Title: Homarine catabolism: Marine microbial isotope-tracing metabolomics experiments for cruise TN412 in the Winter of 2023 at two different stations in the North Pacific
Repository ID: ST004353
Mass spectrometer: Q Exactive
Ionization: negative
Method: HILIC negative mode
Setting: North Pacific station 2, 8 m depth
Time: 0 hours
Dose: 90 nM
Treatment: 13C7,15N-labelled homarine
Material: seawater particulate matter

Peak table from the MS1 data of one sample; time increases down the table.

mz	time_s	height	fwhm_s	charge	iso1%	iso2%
164.046	355	1.4e5	16	-	-	-
188.094	355	1.4e5	12	-	-	-
139.050	355	1.3e5	15	-	-	-
182.047	355	1.3e5	5	-	-	-
146.046	355	1.2e5	11	-	-	-
149.082	355	1.2e5	8	-	-	-
230.104	355	1.2e5	7	-	-	-
227.105	355	1.1e5	12	-	-	-
193.073	355	1.1e5	12	-	-	-
237.089	355	1.1e5	17	-	-	-
169.051	355	1.1e5	60	-	-	-
239.105	355	1.1e5	16	-	-	-
211.073	355	1.0e5	52	-	-	-
147.030	355	1.0e5	10	-	-	-
199.073	355	1.0e5	19	-	-	-
241.084	355	1.0e5	8	-	-	-
178.062	355	9.7e4	12	-	-	-
176.094	355	9.4e4	6	-	-	-
151.050	355	9.3e4	7	-	-	-
205.073	355	8.9e4	13	-	-	-
255.100	355	8.4e4	15	-	-	-
158.035	355	8.3e4	13	-	-	-
176.046	355	8.1e4	7	-	-	-
154.061	355	6.7e4	7	-	-	-
108.044	355	6.4e4	10	-	-	-
126.066	355	6.4e4	7	-	-	-
139.062	355	6.3e4	7	-	-	-
176.057	355	6.1e4	14	-	-	-
179.093	355	6.0e4	7	-	-	-
224.094	355	5.8e4	11	-	-	-
236.079	355	5.8e4	7	-	-	-
164.057	355	5.7e4	9	-	-	-
170.046	355	5.4e4	14	-	-	-
110.071	355	5.0e4	15	-	-	-
61.004	355	6.2e4	8	-	-	-
99.055	356	6.5e4	13	-	-	-
175.098	356	5.3e4	6	-	-	-
148.112	356	5.0e4	15	-	-	-
107.060	358	5.0e4	7	-	-	-
111.055	359	4.6e5	12	-	-	-
138.066	359	3.2e5	13	-	-	-
61.017	359	1.9e5	8	-	-	-
99.019	359	1.6e5	7	-	-	-
85.040	359	7.3e4	18	-	-	-
72.992	359	4.4e4	12	-	-	-
203.093	360	1.3e5	15	-	-	-
206.046	360	8.2e4	19	-	-	-
121.059	360	7.2e4	8	-	-	-
61.998	361	8.6e4	9	-	-	-
61.037	361	5.0e4	17	-	-	-
61.036	362	8.1e4	21	-	-	-
115.029	363	1.0e5	15	-	-	-
129.045	363	4.8e4	5	-	-	-
82.029	364	5.0e5	6	-	-	-
72.008	364	5.7e4	23	-	-	-
197.083	364	5.4e4	13	-	-	-
226.073	364	5.2e4	5	-	-	-
191.057	364	5.1e4	9	-	-	-
152.038	365	9.1e4	16	-	-	-
76.003	365	5.2e4	12	-	-	-
215.009	365	4.6e4	45	-	-	-
214.080	366	1.3e5	31	-	-	-
238.128	369	4.9e4	17	-	-	-
91.039	372	1.1e5	18	-	-	-
239.140	372	6.4e4	23	-	-	-
114.935	372	5.0e4	12	-	-	-
337.906	372	4.9e4	29	-	-	-
272.019	373	4.7e4	5	-	-	-
66.008	374	2.8e5	4	-	-	-
134.071	374	1.4e5	6	-	-	-
121.040	374	1.1e5	15	-	-	-
104.024	374	6.5e4	6	-	-	-
84.019	374	4.5e4	7	-	-	-
79.029	374	4.5e4	7	-	-	-
160.062	374	4.4e4	4	-	-	-
184.062	376	4.5e4	7	-	-	-
146.024	376	4.4e4	23	-	-	-
293.176	378	6.0e4	30	-	-	-
136.039	380	1.3e5	21	-	-	-
61.017	383	3.5e5	4	-	-	-
172.007	383	7.0e4	14	-	-	-
114.935	383	6.4e4	9	-	-	-
211.912	383	5.7e4	9	-	-	-
61.017	384	1.9e5	10	-	-	-
281.997	386	4.5e4	19	-	-	-
154.086	387	6.2e4	58	-	-	-
207.066	388	5.3e4	21	-	-	-
334.897	392	1.3e5	61	-	-	-
111.019	394	2.0e5	32	-	-	-
272.019	396	4.6e4	27	-	-	-
188.939	397	2.3e5	117	-	-	-
162.959	398	2.4e5	112	-	-	-
213.074	398	1.6e5	6	-	-	-
119.024	398	1.1e5	6	-	-	-
143.035	398	8.1e4	50	-	-	-
61.036	398	7.8e4	47	-	-	-
473.282	398	6.1e4	7	-	-	-
215.094	398	6.0e4	51	-	-	-
61.017	399	2.1e5	8	-	-	-
164.071	399	1.3e5	16	-	-	-
400.868	399	1.1e5	29	-	-	-
211.912	399	4.4e4	7	-	-	-
162.078	400	1.8e5	18	-	-	-
160.070	400	5.9e4	16	-	-	-
187.098	400	5.3e4	16	-	-	-
108.044	400	4.6e4	20	-	-	-
107.060	400	4.6e4	13	-	-	-
226.109	400	4.4e4	7	-	-	-
108.056	401	3.0e5	10	-	-	-
228.932	401	2.3e5	113	-	-	-
160.062	401	1.5e5	7	-	-	-
133.059	401	1.3e5	18	-	-	-
94.040	401	1.1e5	16	-	-	-
141.001	401	9.3e4	24	-	-	-
85.040	401	8.0e4	24	-	-	-
164.057	401	6.8e4	10	-	-	-
164.065	401	6.5e4	24	-	-	-
223.073	401	6.1e4	15	-	-	-
72.992	401	5.7e4	25	-	-	-
176.093	401	5.7e4	15	-	-	-
97.003	401	5.1e4	10	-	-	-
139.062	401	5.1e4	54	-	-	-
107.024	402	3.1e5	9	-	-	-
61.115	402	1.8e5	10	-	-	-
123.067	402	1.3e5	35	-	-	-
201.089	402	8.3e4	19	-	-	-
172.051	402	7.2e4	17	-	-	-
200.057	402	7.2e4	18	-	-	-
61.027	402	7.1e4	29	-	-	-
226.073	402	6.6e4	14	-	-	-
240.089	402	5.8e4	16	-	-	-
103.029	402	5.5e4	19	-	-	-
119.043	402	4.5e4	20	-	-	-
76.969	403	3.6e5	209	-	-	-
115.050	403	6.0e4	49	-	-	-
61.004	403	6.0e4	20	-	-	-
117.928	403	5.7e4	32	-	-	-
193.073	404	7.1e4	26	-	-	-
172.121	404	5.1e4	10	-	-	-
115.039	404	4.6e4	52	-	-	-
159.067	405	5.5e5	36	-	-	-
173.083	405	3.1e5	18	-	-	-
93.008	405	3.1e5	17	-	-	-
89.013	405	3.1e5	17	-	-	-
198.078	405	2.6e5	18	-	-	-
187.062	405	2.4e5	18	-	-	-
160.051	405	2.1e5	17	-	-	-
146.035	405	2.0e5	16	-	-	-
200.094	405	1.6e5	34	-	-	-
213.074	405	1.6e5	5	-	-	-
216.089	405	1.6e5	35	-	-	-
117.020	405	1.3e5	15	-	-	-
294.904	405	1.3e5	33	-	-	-
115.029	405	1.2e5	12	-	-	-
151.062	405	1.1e5	17	-	-	-
204.089	405	1.1e5	16	-	-	-
146.054	405	8.7e4	16	-	-	-
131.060	405	7.9e4	13	-	-	-
255.100	405	7.1e4	34	-	-	-
180.077	405	6.6e4	38	-	-	-
176.046	405	5.8e4	11	-	-	-
108.032	405	5.6e4	13	-	-	-
110.071	405	5.4e4	41	-	-	-
224.094	405	5.3e4	19	-	-	-
242.105	405	5.3e4	14	-	-	-
185.046	405	5.1e4	14	-	-	-
232.084	405	5.0e4	13	-	-	-
163.070	405	4.6e4	15	-	-	-
190.073	406	2.1e5	19	-	-	-
252.100	406	5.4e4	7	-	-	-
377.983	406	5.3e4	31	-	-	-
186.078	407	4.3e5	36	1	11	-
158.046	407	1.3e5	17	-	-	-
191.093	407	1.3e5	17	-	-	-
117.045	407	1.0e5	13	-	-	-
146.046	407	7.5e4	20	-	-	-
187.073	407	6.9e4	33	-	-	-
178.073	407	6.1e4	12	-	-	-
126.030	407	5.7e4	16	-	-	-
158.035	407	5.5e4	53	-	-	-
76.987	408	2.5e5	5	-	-	-
135.067	408	2.3e5	19	-	-	-
119.024	408	1.7e5	12	-	-	-
142.040	408	1.1e5	16	-	-	-
239.105	408	9.8e4	17	-	-	-
237.089	408	8.2e4	21	-	-	-
119.048	408	6.9e4	52	-	-	-
227.105	408	6.4e4	14	-	-	-
73.016	408	6.1e4	16	-	-	-
100.003	408	5.0e4	15	-	-	-
181.051	408	4.8e4	15	-	-	-
225.089	408	1.5e5	36	-	-	-
230.105	408	7.8e4	49	-	-	-
243.100	408	7.8e4	14	-	-	-
202.073	409	1.7e5	35	-	-	-
148.062	409	1.0e5	34	-	-	-
99.055	409	5.4e4	19	-	-	-
189.089	409	5.0e4	32	-	-	-
188.082	409	4.6e4	5	-	-	-
149.035	409	4.5e4	17	-	-	-
124.051	410	4.5e5	18	-	-	-
149.046	410	2.5e5	19	-	-	-
174.078	410	1.4e5	17	-	-	-
79.029	410	1.2e5	18	-	-	-
95.060	410	1.0e5	24	-	-	-
109.051	410	8.9e4	16	-	-	-
218.104	410	8.3e4	7	-	-	-
121.059	410	7.7e4	27	-	-	-
179.057	410	7.4e4	11	-	-	-
125.071	410	7.0e4	17	-	-	-
229.084	410	7.0e4	17	-	-	-
93.045	410	6.7e4	36	-	-	-
178.061	410	6.5e4	19	-	-	-
111.055	411	4.9e5	18	-	-	-
86.024	411	4.0e5	51	-	-	-
177.078	411	3.2e5	36	-	-	-
134.071	411	2.8e5	17	-	-	-
108.056	411	2.8e5	8	-	-	-
108.019	411	2.6e5	18	-	-	-
97.040	411	2.4e5	16	-	-	-
84.019	411	1.6e5	5	-	-	-
164.082	411	1.5e5	17	-	-	-
100.039	411	1.2e5	17	-	-	-
104.024	411	1.2e5	12	-	-	-
312.012	411	6.8e4	75	-	-	-
96.044	411	5.9e4	18	-	-	-
149.054	411	5.7e4	32	-	-	-
134.054	411	5.4e4	45	-	-	-
134.046	411	5.4e4	24	-	-	-
293.176	411	5.0e4	7	-	-	-
214.080	412	1.6e5	60	-	-	-
112.050	412	5.2e4	11	-	-	-
241.084	417	8.1e4	8	-	-	-
135.970	418	6.6e4	58	-	-	-
90.009	419	4.1e5	36	-	-	-
146.071	419	3.6e5	17	1	12	-
144.056	419	3.4e5	37	-	-	-
121.040	419	2.8e5	17	-	-	-
146.035	419	1.6e5	17	-	-	-
210.078	419	1.5e5	18	-	-	-
203.093	419	1.2e5	16	-	-	-
188.093	419	1.1e5	34	-	-	-
134.059	419	7.7e4	29	-	-	-
176.057	419	6.8e4	25	-	-	-
182.047	419	6.4e4	26	-	-	-
199.062	419	6.3e4	35	-	-	-
257.116	419	5.9e4	12	-	-	-
170.046	419	5.8e4	16	-	-	-
129.045	419	5.3e4	10	-	-	-
232.084	419	5.1e4	5	-	-	-
187.098	419	4.5e4	15	-	-	-
107.060	419	4.4e4	9	-	-	-
161.082	420	1.9e5	17	-	-	-
185.083	420	1.5e5	18	-	-	-
188.057	420	9.7e4	34	-	-	-
228.089	420	9.5e4	49	-	-	-
176.082	420	9.0e4	5	-	-	-
169.051	420	8.3e4	17	-	-	-
229.084	420	6.9e4	15	-	-	-
61.017	421	2.8e5	6	-	-	-
95.979	421	1.5e5	229	-	-	-
61.001	423	3.8e5	44	-	-	-
144.974	423	6.5e4	74	-	-	-
137.054	424	6.1e4	53	-	-	-
154.086	424	6.0e4	24	-	-	-
73.016	424	5.5e4	31	-	-	-
147.067	425	4.6e5	17	1	12	-
162.067	425	3.5e5	17	1	11	-
116.024	425	2.3e5	35	-	-	-
119.060	425	2.1e5	15	-	-	-
98.024	425	2.1e5	32	-	-	-
135.055	425	1.6e5	17	-	-	-
164.082	425	1.3e5	10	-	-	-
98.035	425	1.3e5	32	-	-	-
120.019	425	1.2e5	8	-	-	-
138.030	425	8.8e4	28	-	-	-
159.030	425	8.0e4	11	-	-	-
211.073	425	7.4e4	7	-	-	-
93.028	425	7.2e4	28	-	-	-
137.071	425	6.5e4	49	-	-	-
116.034	425	6.0e4	11	-	-	-
172.070	425	5.8e4	26	-	-	-
242.105	425	5.7e4	11	-	-	-
128.034	425	5.0e4	12	-	-	-
66.009	426	5.1e5	13	-	-	-
122.035	426	4.7e5	17	-	-	-
138.066	426	3.5e5	17	-	-	-
175.062	426	3.3e5	36	1	10	-
69.008	426	2.6e5	21	-	-	-
97.040	426	2.5e5	14	-	-	-
67.029	426	2.5e5	17	-	-	-
99.019	426	2.3e5	17	-	-	-
114.019	426	1.6e5	26	-	-	-
137.035	426	1.6e5	17	-	-	-
165.077	426	1.6e5	43	-	-	-
173.046	426	1.5e5	15	-	-	-
108.039	426	1.4e5	17	-	-	-
196.062	426	1.1e5	48	-	-	-
140.046	426	1.1e5	18	-	-	-
94.040	426	1.0e5	23	-	-	-
122.071	426	1.0e5	37	-	-	-
139.050	426	9.5e4	34	-	-	-
166.062	426	9.5e4	32	-	-	-
94.004	426	9.2e4	11	-	-	-
187.081	426	6.4e4	12	-	-	-
197.083	426	6.4e4	31	-	-	-
170.046	426	4.9e4	6	-	-	-
124.059	426	4.8e4	6	-	-	-
226.073	426	4.7e4	13	-	-	-
65.997	427	5.4e5	11	-	-	-
95.024	427	4.8e5	17	-	-	-
96.056	427	3.2e5	17	-	-	-
108.019	427	3.1e5	16	-	-	-
108.056	427	3.0e5	16	-	-	-
125.035	427	2.1e5	10	-	-	-
74.024	427	1.9e5	17	-	-	-
161.046	427	1.8e5	34	-	-	-
184.062	427	1.4e5	36	-	-	-
152.046	427	1.3e5	23	-	-	-
76.003	427	1.0e5	17	-	-	-
137.046	427	9.0e4	15	-	-	-
147.030	427	7.3e4	15	-	-	-
100.003	427	6.9e4	9	-	-	-
112.039	427	6.6e4	32	-	-	-
96.044	427	5.7e4	27	-	-	-
154.061	427	5.7e4	30	-	-	-
115.014	427	5.5e4	12	-	-	-
80.024	427	5.4e4	12	-	-	-
178.073	427	5.2e4	12	-	-	-
377.983	427	5.0e4	31	-	-	-
126.030	427	4.8e4	22	-	-	-
108.032	427	4.4e4	21	-	-	-
172.062	428	2.3e5	36	-	-	-
84.019	428	1.3e5	32	-	-	-
119.035	428	8.5e4	29	-	-	-
155.035	428	7.4e4	47	-	-	-
132.019	428	6.0e4	36	-	-	-
152.082	429	5.6e4	27	-	-	-
97.003	429	4.9e4	24	-	-	-
79.956	430	7.2e4	22	-	-	-
61.017	432	4.0e5	8	-	-	-
61.115	433	1.8e5	38	-	-	-
194.906	433	5.7e4	11	-	-	-
61.017	433	2.3e5	6	-	-	-
213.089	433	1.6e5	48	-	-	-
182.047	433	5.3e4	14	-	-	-
80.916	433	4.4e4	9	-	-	-
189.078	434	2.7e5	51	-	-	-
135.030	434	1.9e5	21	-	-	-
164.046	434	1.3e5	25	-	-	-
201.078	434	1.2e5	17	-	-	-
107.037	434	1.2e5	31	-	-	-
156.056	434	1.2e5	13	-	-	-
158.072	434	1.2e5	16	-	-	-
113.035	434	1.1e5	14	-	-	-
141.001	434	9.7e4	130	-	-	-
191.057	434	8.4e4	12	-	-	-
110.024	434	7.6e4	17	-	-	-
125.071	434	6.9e4	22	-	-	-
151.050	434	6.6e4	19	-	-	-
134.046	434	5.6e4	6	-	-	-
162.030	434	5.2e4	11	-	-	-
61.037	434	4.8e4	28	-	-	-
183.067	435	1.5e5	16	-	-	-
91.021	435	1.4e5	9	-	-	-
210.059	435	1.2e5	18	-	-	-
224.094	435	6.7e4	5	-	-	-
147.056	435	6.5e4	8	-	-	-
242.104	435	5.2e4	5	-	-	-
61.001	436	3.1e5	17	-	-	-
200.094	436	1.3e5	14	-	-	-
61.027	436	7.9e4	24	-	-	-
93.033	437	2.2e5	125	-	-	-
123.019	437	1.2e5	8	-	-	-
149.082	437	9.0e4	15	-	-	-
151.070	437	6.7e4	9	-	-	-
72.992	437	6.3e4	29	-	-	-
131.060	437	5.2e4	11	-	-	-
223.073	437	5.0e4	19	-	-	-
135.038	437	4.4e4	11	-	-	-
214.081	438	1.7e5	56	-	-	-
90.027	438	1.4e5	27	-	-	-
150.030	438	8.6e4	32	-	-	-
99.055	438	5.6e4	19	-	-	-
80.964	439	3.8e5	88	-	-	-
187.073	439	5.6e4	18	-	-	-
119.043	439	5.6e4	8	-	-	-
187.081	439	4.4e4	11	-	-	-
63.999	440	8.5e4	452	-	-	-
66.017	441	5.9e4	6	-	-	-
64.018	441	5.0e4	10	-	-	-
152.082	441	4.8e4	14	-	-	-
122.035	442	4.1e5	8	-	-	-
127.050	442	1.1e5	32	-	-	-
94.029	442	1.1e5	14	-	-	-
85.040	442	5.2e4	10	-	-	-
87.044	443	3.2e5	128	-	-	-
174.067	443	1.1e5	31	-	-	-
199.073	443	9.0e4	13	-	-	-
96.008	443	8.6e4	30	-	-	-
